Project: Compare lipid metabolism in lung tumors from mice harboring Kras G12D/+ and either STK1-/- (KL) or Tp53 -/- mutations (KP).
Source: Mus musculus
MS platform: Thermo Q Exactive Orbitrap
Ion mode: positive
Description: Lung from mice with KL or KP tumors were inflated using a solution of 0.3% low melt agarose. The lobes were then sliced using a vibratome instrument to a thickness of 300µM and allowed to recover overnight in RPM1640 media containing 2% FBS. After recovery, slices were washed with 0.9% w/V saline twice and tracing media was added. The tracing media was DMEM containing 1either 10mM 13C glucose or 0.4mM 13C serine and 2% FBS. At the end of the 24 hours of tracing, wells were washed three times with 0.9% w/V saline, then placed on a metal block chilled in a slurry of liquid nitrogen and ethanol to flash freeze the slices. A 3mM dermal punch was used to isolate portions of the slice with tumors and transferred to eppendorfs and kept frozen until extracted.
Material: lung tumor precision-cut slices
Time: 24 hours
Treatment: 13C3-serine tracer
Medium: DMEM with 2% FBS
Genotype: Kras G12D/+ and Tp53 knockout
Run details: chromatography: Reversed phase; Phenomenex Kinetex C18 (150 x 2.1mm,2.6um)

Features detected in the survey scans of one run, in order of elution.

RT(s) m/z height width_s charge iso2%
103 420.827 8.1e5 14 - -
103 444.871 1.2e6 14 - -
103 545.018 9.5e5 24 - -
103 302.912 6.9e5 14 - -
103 502.830 6.5e5 11 - -
104 408.960 4.9e6 20 - -
104 572.966 3.0e6 20 1 33
104 410.957 1.6e6 20 - -
104 548.922 1.4e6 16 1 66
104 274.964 1.1e6 16 - -
104 490.963 4.9e6 21 - -
104 466.919 2.3e6 17 - -
104 326.957 1.1e6 22 - -
104 352.005 7.1e5 28 - -
105 299.009 4.8e6 26 - -
105 261.131 4.3e6 23 - -
105 654.969 1.8e6 20 - -
105 492.960 1.6e6 20 - -
105 468.916 1.5e6 16 1 -
105 384.915 1.3e6 18 - -
105 442.874 1.2e6 15 - -
105 736.972 1.0e6 18 - -
105 524.877 7.9e5 12 - -
105 400.889 7.8e5 18 - -
105 606.880 7.4e5 12 - -
105 526.874 6.9e5 15 - -
105 597.011 6.2e6 24 1 -
105 463.015 9.7e5 25 - -
105 354.024 8.4e5 19 - -
105 712.928 7.0e5 17 1 -
105 632.922 6.4e5 15 - -
105 342.931 6.3e5 19 - -
106 326.056 1.6e6 27 - -
106 386.913 8.7e5 17 - -
106 460.845 8.4e5 14 - -
106 566.893 6.2e5 14 - -
106 298.025 1.5e6 23 - -
106 482.893 1.2e6 16 - -
106 305.157 1.2e6 26 1 -
106 500.992 6.6e5 24 - -
107 277.105 2.1e6 26 1 -
107 254.983 1.1e6 29 - -
107 630.925 9.9e5 16 - -
107 408.079 8.4e5 18 - -
107 426.931 7.9e5 20 - -
107 418.989 6.4e5 24 - -
108 260.928 5.9e6 21 1 39
108 276.902 1.5e6 18 - -
108 458.848 7.4e5 16 - -
109 270.002 3.9e6 29 1 -
109 670.943 7.1e5 20 - -
109 283.102 6.2e5 16 - -
109 392.106 2.6e6 18 - -
109 679.014 2.4e6 23 - -
109 484.890 7.8e5 16 - -
109 564.896 7.5e5 15 - -
110 286.970 1.3e6 26 - -
110 298.070 7.5e5 21 - -
110 257.147 7.2e5 14 - -
110 328.035 7.0e5 23 - -
110 284.009 6.9e5 21 - -
110 397.171 2.1e6 17 1 -
110 506.937 2.0e6 19 - -
110 419.153 1.4e6 19 - -
110 588.940 1.1e6 21 - -
111 448.978 5.7e6 26 - -
111 424.934 2.0e6 19 - -
111 340.072 1.7e6 27 1 -
111 612.985 1.6e6 24 1 -
111 282.096 1.2e6 18 - -
111 377.106 9.4e5 17 - -
111 382.949 8.9e5 24 - -
111 391.122 2.7e6 17 1 -
111 302.074 2.5e6 19 1 -
111 553.169 2.2e6 20 - -
111 448.143 1.8e6 18 1 -
111 314.983 1.5e6 22 - -
111 444.098 1.2e6 19 - -
111 433.168 1.1e6 19 1 -
111 407.095 7.0e5 18 - -
111 278.900 6.4e5 17 - -
111 321.131 6.4e5 27 - -
112 366.975 4.0e6 28 1 -
112 526.101 9.1e5 15 - -
112 464.117 6.3e5 17 - -
112 530.982 3.8e6 25 1 -
112 464.952 1.0e6 25 1 15
112 449.982 6.8e5 24 - -
112 473.125 6.2e5 15 - -
113 285.996 9.0e5 31 - -
113 694.988 8.1e5 23 - -
113 378.069 2.1e6 17 - -
113 619.198 1.1e6 15 - -
113 508.934 7.8e5 18 - -
114 285.976 1.1e6 28 - -
114 310.040 1.3e6 30 - -
114 342.030 6.6e5 20 - -
115 546.956 7.6e5 22 - -
116 300.946 2.1e6 25 - -
117 384.077 6.3e5 19 - -
117 311.089 1.0e6 36 - -
120 295.116 6.4e5 38 - -
121 292.960 8.2e5 27 - -
121 531.002 6.7e5 28 - -
122 299.089 6.3e5 35 - -
132 357.131 7.1e5 35 - -
151 344.985 8.4e5 80 - -
162 262.982 6.3e5 91 1 -
228 334.186 9.2e5 55 1 -
239 282.147 8.7e5 20 1 -
240 266.173 5.0e6 19 1 1
257 336.202 1.0e6 18 1 -
262 375.215 1.1e6 7 1 -
262 317.211 7.6e5 7 1 -
262 335.222 7.2e5 7 1 -
262 318.191 1.2e6 13 1 -
270 287.244 9.4e5 113 1 -
273 268.189 6.7e5 8 1 -
273 734.570 6.5e5 40 1 11
280 399.199 7.0e5 13 1 -
283 254.212 8.1e5 5 1 -
283 294.204 7.9e5 5 1 -
285 378.212 2.8e6 7 1 -
287 439.353 6.9e5 5 1 -
289 282.204 5.4e6 6 1 -
289 362.217 2.3e6 13 1 -
292 341.232 7.4e5 6 1 -
294 452.249 2.6e6 10 1 3
295 453.369 1.2e6 5 1 4
295 341.157 7.0e5 9 1 -
298 516.209 2.5e6 9 1 8
298 343.188 1.4e6 7 1 -
299 279.193 6.9e5 6 1 -
301 449.149 1.0e6 5 1 -
301 466.176 7.5e5 5 1 -
303 387.180 1.2e6 5 1 -
304 383.168 1.6e6 5 1 -
313 263.201 9.2e5 6 1 -
314 313.238 1.6e6 6 1 -
315 327.008 1.9e6 20 - -
315 329.005 1.8e6 21 1 -
318 644.459 6.4e5 9 1 8
324 285.243 9.4e5 23 - -
328 271.227 9.2e5 21 - -
328 433.332 7.4e5 5 1 -
328 702.501 6.6e5 8 1 -
335 734.526 8.3e5 5 1 9
335 344.280 1.5e6 4 1 -
337 381.251 1.5e6 4 1 7
337 690.500 1.1e6 6 1 8
337 387.193 2.5e6 5 1 -
337 402.344 1.7e6 3 1 -
338 646.473 1.5e6 6 1 9
339 279.232 2.4e6 8 1 -
339 289.180 1.0e6 11 1 -
339 357.311 7.1e5 8 1 -
339 599.263 6.6e5 6 - -
339 376.305 1.2e6 7 1 -
340 685.583 2.2e6 5 1 10
340 311.126 2.0e6 7 1 4
340 332.279 3.6e6 7 1 -
340 297.242 2.6e6 8 1 -
340 602.447 1.9e6 6 1 -
340 337.235 1.6e6 10 1 -
341 270.315 2.9e6 7 1 -
341 594.160 1.6e6 5 1 7
343 558.421 2.0e6 6 1 6
343 271.274 2.6e6 8 1 -
344 293.209 6.2e6 6 1 4
344 253.216 4.8e6 8 1 1
344 288.253 2.5e6 8 1 -
344 294.207 1.3e6 5 1 -
345 388.306 1.5e6 6 1 -
345 673.320 8.0e5 4 1 -
345 309.183 7.1e5 6 1 -
345 371.327 6.2e5 8 1 -
345 514.395 2.1e6 6 1 4
348 470.369 2.1e6 6 1 -
348 303.232 2.0e6 6 1 -
348 343.226 6.2e5 4 - -
349 327.078 1.4e6 5 1 -
350 426.342 1.7e6 6 1 6
350 279.195 8.0e5 10 1 -
351 328.215 1.5e6 5 1 -
351 355.152 1.9e6 5 1 -
352 323.267 1.7e6 7 1 -
354 291.195 3.7e6 5 1 -
354 748.542 1.4e6 6 1 -
354 382.316 1.4e6 6 1 5
354 331.188 8.2e5 4 1 -
354 370.295 1.2e6 6 1 -
354 644.494 1.1e6 5 1 8
355 600.468 2.3e6 5 1 6
355 680.425 8.7e5 5 1 -
355 304.300 6.7e6 9 1 2
355 355.284 1.5e6 9 1 -
355 484.384 9.3e5 8 1 -
356 292.284 4.4e6 5 1 -
356 556.442 4.2e6 5 1 4
356 377.197 3.6e6 5 1 5
356 704.515 2.7e6 5 1 8
356 297.240 2.6e6 5 1 -
356 372.241 1.7e6 5 1 6
356 399.179 1.7e6 6 1 6
356 636.399 1.2e6 5 1 -
356 512.416 6.8e6 5 1 4
356 592.372 1.7e6 5 1 -
356 517.371 7.6e5 5 1 -
357 473.345 1.5e6 5 1 -
357 421.223 6.4e6 5 1 4
357 548.346 2.9e6 5 1 4
357 399.241 1.6e6 5 1 -
357 407.337 1.6e6 5 1 -
357 341.266 1.5e6 5 1 -
357 321.263 1.2e6 6 1 -
358 465.249 3.9e6 5 1 3
358 660.489 3.1e6 5 1 8
358 429.319 2.7e6 5 1 -
358 443.205 1.6e6 5 1 -
358 385.292 1.6e6 5 1 -
358 341.305 1.0e6 26 - -
358 440.358 9.2e5 8 1 -
358 443.267 8.1e5 5 1 -
358 338.290 6.4e5 7 1 -
358 487.231 6.4e5 5 1 -
358 480.271 1.1e6 5 1 -
358 524.298 9.0e5 6 1 -
359 542.309 2.2e6 6 1 5
360 509.335 1.5e6 5 1 -
360 616.463 3.5e6 5 1 6
360 365.136 7.5e5 7 1 -
361 277.237 1.8e6 7 1 -
361 437.374 1.6e6 5 1 4
361 343.154 8.3e5 6 1 -
361 396.332 8.2e5 8 1 -
362 274.274 3.8e6 7 1 -
362 269.248 1.4e6 5 1 -
362 299.258 1.2e6 32 1 -
363 288.253 2.0e6 5 1 -
363 357.147 9.8e5 7 1 -
363 335.165 9.4e5 6 1 -
363 414.321 8.0e5 6 1 -
363 297.242 6.5e5 24 1 -
363 572.437 3.8e6 5 1 5
363 638.403 2.5e6 5 1 7
366 528.411 3.9e6 5 1 5
367 396.311 9.9e5 5 1 -
369 546.309 3.3e6 5 1 5
369 586.301 9.8e5 5 1 -
369 484.384 4.0e6 6 1 6
369 564.319 1.2e6 5 1 6
370 321.240 7.1e5 24 - -
370 489.298 4.1e6 6 1 3
370 291.253 8.0e5 8 1 -
371 511.280 7.6e5 5 1 -
371 355.224 1.7e6 5 1 -
372 664.346 6.5e5 5 1 -
372 316.284 2.1e6 7 1 -
373 440.358 3.9e6 5 1 3
373 421.232 2.3e6 5 1 -
373 289.154 2.3e6 6 1 -
373 299.162 1.1e6 5 1 -
373 417.336 9.9e5 5 1 -
373 655.382 2.2e6 5 1 7
373 533.337 1.1e6 4 1 -
373 677.363 1.0e6 5 1 -
374 483.368 1.7e6 5 1 4
374 383.204 1.5e6 5 1 -
374 361.222 5.0e6 6 1 2
374 469.186 1.5e6 5 1 -
374 259.154 1.3e6 6 1 -
374 335.125 1.1e6 5 1 -
374 337.274 1.0e6 7 1 -
375 486.212 3.7e6 5 1 4
375 313.143 2.3e6 5 1 -
375 579.293 1.5e6 5 1 5
375 568.324 1.0e6 8 1 -
375 666.398 6.3e5 9 1 -
376 458.292 2.5e6 5 1 -
376 603.293 2.5e6 5 1 7
376 476.303 2.0e6 5 1 5
376 498.285 1.3e6 5 1 -
376 304.289 1.3e6 5 1 -
376 440.282 1.3e6 5 1 -
376 621.303 1.3e6 5 1 9
376 643.285 8.7e5 5 1 -
376 627.293 8.6e5 5 1 -
376 597.303 7.5e5 4 1 -
376 385.274 7.0e5 5 1 -
376 361.273 1.6e6 6 1 -
376 379.305 7.6e5 5 1 -
376 530.288 7.5e5 5 - -
377 396.332 2.7e6 5 1 -
377 718.531 1.3e6 5 1 8
377 330.264 8.1e5 6 1 -
377 339.158 7.9e5 5 1 -
377 492.308 7.3e5 5 1 -
378 301.141 3.8e6 6 1 -
378 440.337 6.6e5 7 - -
378 298.347 6.7e6 9 1 2
378 279.159 6.2e6 6 1 -
378 490.290 8.4e5 5 1 -
378 332.279 6.6e5 5 1 -
379 273.185 3.7e6 6 1 -
379 281.247 8.9e5 11 - -
379 674.505 2.3e6 6 1 8
379 339.289 1.5e6 6 1 -
380 599.366 1.5e6 5 1 6
380 349.181 8.4e5 7 - -
380 618.337 1.1e6 5 1 -
381 638.402 4.0e6 5 1 7
381 335.279 1.9e6 5 1 -
381 352.305 1.3e6 5 1 -
382 539.277 8.9e5 5 1 -
382 557.287 7.1e5 5 1 -
382 630.478 3.4e6 5 1 6
382 632.353 2.1e6 6 1 6
382 741.646 1.1e6 4 1 12
383 613.381 3.2e6 5 1 7
383 430.375 1.8e6 7 1 -
383 530.288 1.2e6 5 1 -
383 512.277 7.5e5 5 1 -
383 455.336 6.4e5 5 1 -
384 636.387 1.2e6 6 1 -
384 715.366 1.0e6 5 1 12
384 409.282 8.4e5 7 1 9
386 586.452 3.5e6 5 1 6
386 291.253 2.5e6 5 1 -
386 308.279 6.9e5 6 1 -
387 624.387 2.4e6 6 1 7
388 416.337 5.2e6 6 1 3
388 490.290 4.6e6 5 1 4
388 355.284 8.2e5 38 1 -
388 471.318 7.5e5 5 1 -
389 299.306 1.2e6 9 1 -
389 313.274 2.5e6 25 1 -
389 655.316 6.4e5 5 1 -
390 542.426 3.7e6 5 1 5
390 573.303 3.2e6 5 1 6
390 595.285 2.1e6 5 1 7
391 276.290 2.1e6 5 1 -
391 356.246 1.0e6 5 1 6
391 281.245 9.1e5 5 1 -
391 650.403 2.1e6 5 1 5
391 641.412 1.2e6 5 1 12
391 498.283 8.5e5 6 1 25
392 660.385 3.0e6 5 1 8
393 524.298 1.6e6 6 1 7
393 280.263 9.9e5 9 1 -
393 498.400 3.4e6 5 1 4
393 298.274 1.1e6 10 1 -
393 594.377 6.7e5 11 1 -
394 496.330 7.1e5 6 1 -
394 634.452 6.9e5 7 1 -
395 542.324 7.5e5 5 1 -
396 584.473 1.2e6 5 1 8
396 303.289 3.9e6 5 1 -
396 383.246 2.5e6 5 1 4
396 485.287 2.0e6 5 1 -
396 405.228 1.2e6 5 1 -
396 507.269 1.2e6 5 1 -
396 325.271 6.8e5 4 1 -
397 320.316 2.3e6 5 1 -
397 467.277 2.1e6 5 1 -
397 540.447 2.0e6 5 1 -
397 400.273 9.8e5 5 1 -
397 449.266 9.3e5 5 1 -
398 454.374 3.3e6 5 1 4
398 258.243 6.9e5 5 1 -
398 652.419 4.4e6 6 1 8
398 496.421 2.9e6 5 1 5
398 433.331 1.6e6 6 1 -
398 473.324 1.2e6 5 1 -
398 674.400 1.0e6 5 1 -
398 576.378 9.5e5 5 1 -
399 364.342 4.6e6 5 1 -
399 347.315 4.2e6 5 1 -
399 449.254 2.1e6 5 1 -
399 457.350 8.6e5 5 1 -
399 590.426 8.2e5 6 1 -
399 655.428 6.7e5 6 1 -
399 471.236 6.4e5 4 1 -
399 488.325 4.8e6 5 1 4
399 408.368 3.6e6 5 1 3
399 444.299 3.6e6 5 1 4
399 452.394 3.2e6 5 1 4
399 532.351 2.9e6 5 1 4
399 391.342 1.7e6 5 1 -
399 493.281 1.3e6 5 1 -
399 508.303 6.6e5 6 1 -
400 351.298 9.9e5 6 1 15
400 581.309 2.0e6 5 1 -
400 386.326 1.5e6 6 1 -
400 582.377 1.2e6 5 1 -
400 339.289 1.2e6 10 1 -
401 599.319 9.7e5 5 1 -
401 500.277 8.9e5 6 1 -
401 621.301 6.6e5 6 1 -
401 487.356 3.6e6 5 1 4
402 482.324 1.7e6 6 1 -
